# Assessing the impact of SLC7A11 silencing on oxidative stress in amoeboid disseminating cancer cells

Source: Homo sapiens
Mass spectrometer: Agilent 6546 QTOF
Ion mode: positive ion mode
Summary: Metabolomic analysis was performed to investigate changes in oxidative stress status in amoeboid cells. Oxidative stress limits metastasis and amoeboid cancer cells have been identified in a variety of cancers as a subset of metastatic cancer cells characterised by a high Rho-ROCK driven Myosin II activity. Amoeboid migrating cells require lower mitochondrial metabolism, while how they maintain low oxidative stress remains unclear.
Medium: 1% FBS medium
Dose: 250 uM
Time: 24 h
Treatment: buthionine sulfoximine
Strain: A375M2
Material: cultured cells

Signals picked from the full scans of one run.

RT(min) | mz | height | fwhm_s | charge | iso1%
18.62 | 834.483 | 2.1e4 | 27 | 2 | 67
18.62 | 223.110 | 6.4e3 | 5 | - | -
18.62 | 842.468 | 6.2e3 | 28 | 2 | 95
18.62 | 808.525 | 5.9e3 | 6 | - | -
18.62 | 864.482 | 5.8e3 | 22 | 2 | 82
18.62 | 340.186 | 5.8e3 | 5 | - | -
18.62 | 590.318 | 5.5e3 | 4 | - | -
18.62 | 324.361 | 5.1e3 | 4 | - | -
18.64 | 609.333 | 1.7e4 | 5 | 1 | 28
18.64 | 604.377 | 1.6e4 | 6 | 1 | 40
18.64 | 878.514 | 9.1e3 | 9 | - | -
18.64 | 502.290 | 8.8e3 | 5 | 1 | 41
18.64 | 147.080 | 8.1e3 | 5 | - | -
18.64 | 524.273 | 7.2e3 | 4 | - | -
18.66 | 184.205 | 1.5e4 | 4 | - | -
18.66 | 812.994 | 6.3e3 | 15 | - | -
18.66 | 568.338 | 5.9e3 | 6 | - | -
18.66 | 431.390 | 5.2e3 | 10 | - | -
18.67 | 786.003 | 1.5e4 | 30 | 1 | 21
18.67 | 813.472 | 1.1e4 | 32 | - | -
18.67 | 798.944 | 6.8e3 | 28 | - | -
18.67 | 767.467 | 5.2e3 | 19 | - | -
18.67 | 811.496 | 5.0e3 | 30 | - | -
18.69 | 697.951 | 1.3e4 | 30 | - | -
18.69 | 776.430 | 1.0e4 | 28 | - | -
18.69 | 742.478 | 7.7e3 | 30 | - | -
18.69 | 653.427 | 6.6e3 | 11 | - | -
18.69 | 754.426 | 6.5e3 | 15 | 1 | 76
18.69 | 710.892 | 6.3e3 | 12 | - | -
18.69 | 451.228 | 6.0e3 | 7 | - | -
18.71 | 790.457 | 3.3e4 | 26 | 2 | 72
18.71 | 765.966 | 2.9e4 | 28 | 2 | 79
18.71 | 787.979 | 2.7e4 | 30 | 1 | 40
18.71 | 353.134 | 1.6e4 | 5 | - | -
18.71 | 599.234 | 1.1e4 | 5 | 1 | 41
18.71 | 754.919 | 7.5e3 | 33 | 2 | 66
18.71 | 577.254 | 7.2e3 | 5 | - | -
18.71 | 289.177 | 6.4e3 | 9 | - | -
18.71 | 267.194 | 6.0e3 | 5 | - | -
18.71 | 791.962 | 5.1e3 | 25 | - | -
18.72 | 763.491 | 1.8e4 | 16 | 2 | 87
18.72 | 732.901 | 8.5e3 | 8 | - | -
18.72 | 398.361 | 8.4e3 | 12 | - | -
18.72 | 720.465 | 7.7e3 | 27 | - | -
18.72 | 688.881 | 5.8e3 | 31 | 2 | 70
18.72 | 592.343 | 5.7e3 | 25 | - | -
18.72 | 725.922 | 5.3e3 | 34 | - | -
18.74 | 743.953 | 3.2e4 | 27 | 2 | 80
18.74 | 528.423 | 1.9e4 | 4 | - | -
18.74 | 572.449 | 1.7e4 | 5 | 1 | 35
18.74 | 769.447 | 1.4e4 | 29 | - | -
18.74 | 722.943 | 1.2e4 | 33 | 2 | 54
18.74 | 798.443 | 9.3e3 | 27 | 2 | 52
18.74 | 359.239 | 7.5e3 | 5 | - | -
18.74 | 734.523 | 5.4e3 | 5 | - | -
18.74 | 631.912 | 5.3e3 | 38 | - | -
18.76 | 763.488 | 1.9e4 | 28 | 2 | 83
18.76 | 741.475 | 1.8e4 | 30 | 2 | 88
18.76 | 388.387 | 7.9e3 | 8 | - | -
18.76 | 776.930 | 7.0e3 | 29 | - | -
18.76 | 373.367 | 6.3e3 | 23 | - | -
18.76 | 703.909 | 5.6e3 | 31 | - | -
18.76 | 457.220 | 5.5e3 | 4 | - | -
18.77 | 697.449 | 1.7e4 | 32 | - | -
18.77 | 747.934 | 7.0e3 | 19 | - | -
18.77 | 707.913 | 5.0e3 | 26 | 2 | 81
18.79 | 699.927 | 3.0e4 | 24 | 2 | 74
18.79 | 656.403 | 1.6e4 | 30 | - | -
18.79 | 690.496 | 7.4e3 | 6 | - | -
18.79 | 786.506 | 7.0e3 | 13 | - | -
18.79 | 339.299 | 6.7e3 | 4 | - | -
18.81 | 416.372 | 2.0e4 | 7 | 1 | 36
18.81 | 322.178 | 1.8e4 | 6 | - | -
18.81 | 323.182 | 6.7e3 | 8 | - | -
18.82 | 746.932 | 3.2e4 | 28 | - | -
18.82 | 677.914 | 2.6e4 | 31 | - | -
18.82 | 440.407 | 2.2e4 | 5 | - | -
18.82 | 719.462 | 2.0e4 | 25 | 2 | 80
18.82 | 766.969 | 1.3e4 | 27 | - | -
18.82 | 653.925 | 8.2e3 | 18 | - | -
18.82 | 387.270 | 5.4e3 | 7 | - | -
18.84 | 721.940 | 3.4e4 | 27 | 2 | 71
18.84 | 227.199 | 1.2e4 | 37 | - | -
18.84 | 700.929 | 1.1e4 | 23 | 2 | 46
18.84 | 732.405 | 1.0e4 | 23 | 2 | 74
18.84 | 710.392 | 8.7e3 | 30 | 2 | 73
18.84 | 566.319 | 6.1e3 | 6 | - | -
18.84 | 767.472 | 5.1e3 | 27 | - | -
18.86 | 205.158 | 2.8e4 | 10 | 1 | 16
18.86 | 675.436 | 1.7e4 | 29 | 2 | 60
18.86 | 634.390 | 9.7e3 | 28 | 2 | 49
18.86 | 646.470 | 9.7e3 | 7 | - | -
18.86 | 104.106 | 9.1e3 | 18 | - | -
18.86 | 631.410 | 8.8e3 | 30 | - | -
18.86 | 754.417 | 8.3e3 | 32 | - | -
18.86 | 637.368 | 8.1e3 | 26 | - | -
18.86 | 698.452 | 7.6e3 | 20 | - | -
18.86 | 544.337 | 6.8e3 | 7 | - | -
18.86 | 358.363 | 5.3e3 | 28 | - | -
18.87 | 226.950 | 1.3e4 | 108 | - | -
